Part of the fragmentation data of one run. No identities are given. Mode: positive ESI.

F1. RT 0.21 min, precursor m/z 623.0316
mz = np.array([331.9546,393.9694,413.9805,415.9747,455.9852,475.9920,477.9898,540.0040,558.0195,623.0313])
ab = np.array([125,219,167,134,183,106,315,1000,280,865])

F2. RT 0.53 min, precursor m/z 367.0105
mz = np.array([111.0422,126.9467,142.9405,144.9564,165.0640,166.9785,170.9354,179.0302,184.9884,279.0312])
ab = np.array([569,254,430,287,394,347,339,294,786,1000])

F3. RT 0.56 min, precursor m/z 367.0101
mz = np.array([111.0427,142.9413,144.9573,166.9781,170.9371,179.0305,184.9882,198.9685,279.0299,280.0321])
ab = np.array([360,395,145,313,307,286,666,148,1000,122])

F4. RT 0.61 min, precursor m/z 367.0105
mz = np.array([111.0424,126.9452,142.9411,144.9572,166.9772,170.9348,184.9876,202.9995,279.0303,280.0349])
ab = np.array([519,235,457,237,469,485,1000,178,974,224])

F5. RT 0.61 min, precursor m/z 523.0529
mz = np.array([111.0423,184.9875,266.0227,277.0341,278.0246,279.0307,280.0334,295.0240,348.9993,367.0116])
ab = np.array([42,103,71,67,49,1000,161,45,51,138])

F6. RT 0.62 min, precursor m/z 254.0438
mz = np.array([83.0118,111.0425,139.0364,151.0043,169.0154,187.0271,194.9948,205.0374,213.0091,231.0171])
ab = np.array([227,1000,444,504,625,317,452,266,414,360])

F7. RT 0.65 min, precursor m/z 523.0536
mz = np.array([111.0426,184.9905,213.0055,241.0652,277.0349,279.0308,280.0330,307.0809,365.1878,367.0105])
ab = np.array([135,114,88,158,113,1000,198,280,89,172])

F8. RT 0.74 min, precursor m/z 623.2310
mz = np.array([179.0313,323.1086,324.1132,393.9645,455.9951,475.9941,477.9896,540.0053,541.0107,558.0143])
ab = np.array([24,1000,137,34,25,52,62,150,32,35])

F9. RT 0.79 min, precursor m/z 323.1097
mz = np.array([124.9320,142.9410,145.9872,166.9773,179.0324,184.9863,193.0719,198.9678,208.0048,323.1107])
ab = np.array([85,150,84,167,316,189,112,78,98,1000])

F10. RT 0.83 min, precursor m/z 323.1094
mz = np.array([111.0403,121.0984,142.9413,144.9571,152.9340,166.9761,170.9341,179.0282,184.9897,323.1107])
ab = np.array([99,108,245,108,114,239,314,386,424,1000])

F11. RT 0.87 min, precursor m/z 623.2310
mz = np.array([179.0294,323.1096,324.1122,325.1200,393.9710,455.9872,475.9951,477.9857,540.0049,558.0139])
ab = np.array([34,1000,126,43,40,38,55,55,207,84])

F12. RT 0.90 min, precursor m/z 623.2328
mz = np.array([179.0295,323.1099,324.1133,325.1162,393.9692,415.9750,475.9890,477.9873,540.0056,558.0219])
ab = np.array([34,1000,133,37,36,29,29,55,136,56])

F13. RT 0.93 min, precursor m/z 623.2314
mz = np.array([179.0307,323.1096,324.1121,325.1165,413.9803,477.9876,540.0080,558.0175])
ab = np.array([25,1000,173,28,22,28,67,33])

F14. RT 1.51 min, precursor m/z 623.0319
mz = np.array([351.9587,393.9686,415.9697,455.9858,476.0002,477.9876,540.0038,541.0052,558.0129,623.0324])
ab = np.array([132,116,122,155,177,275,680,112,203,1000])

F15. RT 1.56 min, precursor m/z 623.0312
mz = np.array([331.9492,351.9583,393.9710,455.9860,475.9922,477.9890,540.0063,541.0068,558.0126,623.0318])
ab = np.array([88,120,148,143,242,282,746,92,219,1000])

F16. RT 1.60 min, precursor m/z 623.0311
mz = np.array([351.9584,393.9716,413.9753,415.9734,455.9843,475.9911,477.9877,540.0029,558.0181,623.0304])
ab = np.array([86,178,124,151,272,259,380,873,417,1000])

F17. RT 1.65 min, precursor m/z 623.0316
mz = np.array([351.9560,393.9716,413.9754,415.9710,455.9897,475.9926,477.9897,540.0054,558.0165,623.0295])
ab = np.array([127,214,260,132,166,200,321,931,335,1000])

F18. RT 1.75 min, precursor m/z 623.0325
mz = np.array([351.9580,393.9713,413.9745,455.9894,475.9930,477.9884,540.0054,541.0037,558.0151,623.0329])
ab = np.array([104,251,129,140,232,261,715,112,164,1000])

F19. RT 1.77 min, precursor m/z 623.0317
mz = np.array([331.9517,393.9666,413.9761,455.9823,475.9957,477.9879,540.0041,541.0076,558.0168,623.0321])
ab = np.array([131,242,168,129,189,330,823,135,334,1000])

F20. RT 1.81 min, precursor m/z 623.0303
mz = np.array([393.9717,413.9730,415.9744,455.9866,475.9979,477.9893,540.0042,541.0062,558.0167,623.0310])
ab = np.array([154,105,117,151,133,264,1000,125,235,764])

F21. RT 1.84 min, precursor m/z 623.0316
mz = np.array([351.9583,393.9738,413.9731,415.9731,455.9829,475.9929,477.9835,540.0040,558.0222,623.0325])
ab = np.array([98,88,102,190,116,178,226,800,225,1000])

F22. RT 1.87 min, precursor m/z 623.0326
mz = np.array([269.9358,393.9699,415.9737,455.9832,475.9955,477.9879,540.0059,541.0054,558.0164,623.0314])
ab = np.array([70,149,129,111,277,362,885,103,307,1000])

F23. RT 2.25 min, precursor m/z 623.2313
mz = np.array([169.0460,179.0309,321.0942,322.0957,323.1098,324.1129,325.0893,326.0927,540.0068,558.0212])
ab = np.array([285,43,197,37,1000,168,697,81,90,29])

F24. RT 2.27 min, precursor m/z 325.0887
mz = np.array([123.0782,151.0367,163.1091,169.0452,170.0488,179.0288,185.1311,197.0447,323.1093,325.0862])
ab = np.array([49,82,52,1000,41,188,64,44,491,275])

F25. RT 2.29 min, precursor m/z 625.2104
mz = np.array([321.0923,323.1094,325.0870,475.9944,477.9902,540.0045,541.0174,558.0137,622.0295,623.0361])
ab = np.array([59,51,130,55,58,158,29,37,1000,288])

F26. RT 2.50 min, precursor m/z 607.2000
mz = np.array([151.0362,179.0301,183.0614,184.0653,307.0782,308.0814,309.0876,323.0493])
ab = np.array([35,104,275,44,1000,133,44,21])

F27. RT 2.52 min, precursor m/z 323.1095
mz = np.array([123.0432,123.0772,163.0346,164.0906,183.0621,184.0655,234.9385,242.9180,278.9447,304.1910])
ab = np.array([100,74,92,170,1000,112,72,100,97,111])

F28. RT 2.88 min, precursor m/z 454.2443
mz = np.array([111.0426,123.1152,139.0371,141.0527,169.0467,183.0637,240.1218,241.1250,297.0937,454.2440])
ab = np.array([156,201,272,113,107,270,1000,151,211,186])

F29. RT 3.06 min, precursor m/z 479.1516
mz = np.array([179.0284,183.0610,184.0643,199.0588,237.1090,337.0876,339.1047,340.1067,341.1045,477.1416])
ab = np.array([53,752,86,50,24,60,1000,131,46,61])

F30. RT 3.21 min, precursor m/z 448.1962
mz = np.array([162.0900,254.1170,324.1583,342.1691,352.1559,370.1656,371.1660,388.1761,406.1853,448.1960])
ab = np.array([120,123,270,242,353,1000,183,544,128,611])

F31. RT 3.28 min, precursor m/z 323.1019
mz = np.array([120.0430,132.0435,134.0577,135.0660,165.0627,173.0700,189.0651,201.0654,218.0626,295.1076])
ab = np.array([700,476,575,1000,177,585,405,479,186,244])

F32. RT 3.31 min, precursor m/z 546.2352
mz = np.array([192.0642,193.0701,322.1280,348.1447,416.2088,448.1592,460.1635,478.1735,528.2233,546.2361])
ab = np.array([452,430,518,1000,524,426,702,642,561,718])

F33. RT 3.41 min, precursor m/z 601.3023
mz = np.array([159.0918,201.1004,327.1351,329.1483,371.1852,397.2014,499.2313,529.2450,530.2490,601.3015])
ab = np.array([113,113,123,130,149,132,222,1000,445,355])

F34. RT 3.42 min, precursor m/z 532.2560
mz = np.array([120.0793,267.1495,270.1122,295.1440,324.1440,338.1724,462.1757,463.1777,464.1885,530.2418])
ab = np.array([485,276,436,1000,188,282,311,151,192,263])

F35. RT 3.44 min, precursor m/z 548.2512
mz = np.array([193.0712,210.1268,288.1225,334.1283,356.1858,406.1497,474.2137,480.1883,481.1910,548.2522])
ab = np.array([214,333,632,200,482,246,257,1000,278,646])

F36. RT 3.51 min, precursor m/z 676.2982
mz = np.array([322.1296,390.1939,391.1954,518.2393,534.1966,602.2628,603.2635,608.2351,674.2865,676.2969])
ab = np.array([189,564,171,165,179,637,225,269,304,1000])

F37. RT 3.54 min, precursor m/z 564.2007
mz = np.array([191.0561,304.0724,372.1353,374.1324,494.1654,496.1375,497.1384,498.1360,562.2271,564.2013])
ab = np.array([124,551,465,132,156,1000,272,334,316,891])

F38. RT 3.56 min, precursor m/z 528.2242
mz = np.array([191.0548,192.0629,193.0705,268.0961,322.1299,390.1924,391.1950,460.1611,461.1645,528.2248])
ab = np.array([108,287,401,140,438,518,115,1000,308,876])

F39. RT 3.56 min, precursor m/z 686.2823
mz = np.array([480.1863,528.2231,548.2497,549.2543,618.2195,619.2242,620.2340,668.2731,669.2758,686.2825])
ab = np.array([85,73,417,134,153,65,87,160,69,1000])

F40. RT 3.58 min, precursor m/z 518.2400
mz = np.array([198.1270,291.1080,319.1031,320.1104,321.1186,322.1224,450.1772,451.1802,452.1843,518.2399])
ab = np.array([52,37,63,251,753,126,862,234,33,1000])

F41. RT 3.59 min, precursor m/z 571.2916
mz = np.array([159.0904,201.1023,299.1384,371.1864,397.2018,499.2336,500.2358,501.2392,513.2507,571.2912])
ab = np.array([80,54,117,65,76,1000,311,46,56,252])

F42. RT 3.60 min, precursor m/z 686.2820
mz = np.array([480.1886,548.2513,549.2517,616.2050,618.2253,620.2335,621.2364,622.2440,684.2686,686.2817])
ab = np.array([209,1000,242,169,118,518,116,113,591,433])

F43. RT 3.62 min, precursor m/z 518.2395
mz = np.array([193.0708,210.1265,258.1115,259.1149,326.1745,327.1779,450.1774,451.1803,516.2607,518.2404])
ab = np.array([75,252,753,131,613,151,1000,282,103,620])

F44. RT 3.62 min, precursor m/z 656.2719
mz = np.array([320.1113,321.1164,450.1766,518.2397,519.2443,588.2081,589.2110,590.2244,654.2562,656.2717])
ab = np.array([98,86,152,493,119,399,127,122,78,1000])

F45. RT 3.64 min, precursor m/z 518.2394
mz = np.array([192.0621,210.1267,258.1114,259.1148,326.1744,327.1774,450.1769,451.1803,516.2593,518.2399])
ab = np.array([103,323,1000,172,708,172,961,263,118,486])

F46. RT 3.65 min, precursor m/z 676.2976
mz = np.array([210.1272,258.1112,326.1739,450.1762,518.2408,560.2505,608.2347,609.2383,610.2415,676.2981])
ab = np.array([32,63,100,53,38,42,545,186,33,1000])

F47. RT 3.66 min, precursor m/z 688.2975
mz = np.array([338.1722,367.2451,548.2505,549.2532,620.2351,621.2382,622.2215,624.1872,686.2844,688.2982])
ab = np.array([43,181,150,53,425,134,56,93,47,1000])

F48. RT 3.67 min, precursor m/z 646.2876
mz = np.array([210.1267,258.1116,320.1106,321.1180,326.1743,530.2404,578.2249,579.2279,580.2311,646.2880])
ab = np.array([52,111,70,37,144,44,698,228,45,1000])

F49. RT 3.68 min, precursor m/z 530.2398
mz = np.array([192.0628,193.0702,210.1268,270.1116,322.1293,338.1746,390.1914,462.1772,463.1801,530.2402])
ab = np.array([105,89,90,422,68,281,83,1000,275,708])

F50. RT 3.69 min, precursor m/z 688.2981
mz = np.array([338.1752,548.2504,549.2546,618.2206,620.2360,621.2378,622.2344,624.1860,686.2818,688.2983])
ab = np.array([53,213,71,60,450,165,71,70,100,1000])

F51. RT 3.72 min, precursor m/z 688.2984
mz = np.array([141.0537,480.1873,481.1908,548.2509,549.2531,550.2570,620.2347,685.2709,686.2775,688.3002])
ab = np.array([61,228,72,1000,326,54,132,59,73,298])

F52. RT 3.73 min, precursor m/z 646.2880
mz = np.array([210.1269,258.1098,326.1744,450.1772,518.2382,576.2439,577.2452,578.2236,644.3060,646.2928])
ab = np.array([105,241,285,110,74,701,266,230,1000,327])

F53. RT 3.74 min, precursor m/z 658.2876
mz = np.array([210.1257,258.1118,320.1100,326.1742,338.1744,518.2396,590.2244,591.2272,592.2337,658.2876])
ab = np.array([49,88,70,95,45,51,775,267,55,1000])

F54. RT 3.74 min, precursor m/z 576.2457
mz = np.array([193.0696,198.1250,322.1303,347.0984,378.1169,379.1247,380.1278,508.1827,509.1861,576.2455])
ab = np.array([72,69,70,63,169,545,86,875,244,1000])

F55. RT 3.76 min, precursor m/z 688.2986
mz = np.array([480.1866,548.2502,549.2542,617.2090,618.2131,620.2324,622.2514,685.2709,686.2755,688.2994])
ab = np.array([239,1000,358,195,86,78,119,328,164,149])

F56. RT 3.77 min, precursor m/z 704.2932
mz = np.array([210.1277,258.1119,326.1741,378.1166,588.2466,634.2185,636.2307,637.2329,638.2348,704.2937])
ab = np.array([53,90,129,41,34,34,633,208,46,1000])

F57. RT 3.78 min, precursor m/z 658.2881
mz = np.array([321.1183,450.1780,451.1793,518.2396,519.2426,588.2454,589.2452,590.2244,656.3057,658.2914])
ab = np.array([120,298,85,1000,313,331,108,138,550,225])

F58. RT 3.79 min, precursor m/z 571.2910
mz = np.array([159.0909,201.1013,299.1374,371.1876,397.2009,499.2337,500.2377,501.2381,513.2493,571.2912])
ab = np.array([103,48,118,64,90,1000,333,59,53,224])

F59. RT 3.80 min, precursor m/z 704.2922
mz = np.array([210.1266,258.1114,326.1757,564.1974,588.2448,634.2166,636.2302,637.2339,638.2315,704.2940])
ab = np.array([42,115,107,35,35,35,565,235,40,1000])

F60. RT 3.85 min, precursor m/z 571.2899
mz = np.array([130.0646,159.0927,201.1024,299.1398,397.2025,499.2317,500.2360,528.2838,553.2804,571.2963])
ab = np.array([130,74,83,96,68,1000,299,59,85,214])

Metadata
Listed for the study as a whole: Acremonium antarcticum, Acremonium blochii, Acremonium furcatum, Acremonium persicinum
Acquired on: impact HD
Preparation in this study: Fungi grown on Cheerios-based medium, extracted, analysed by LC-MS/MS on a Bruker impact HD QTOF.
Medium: Cheerios-based medium
Method: LC-MS/MS, Bruker impact HD
Project: Metabolomic fungi samples grown on a Cheerios-based medium
Repository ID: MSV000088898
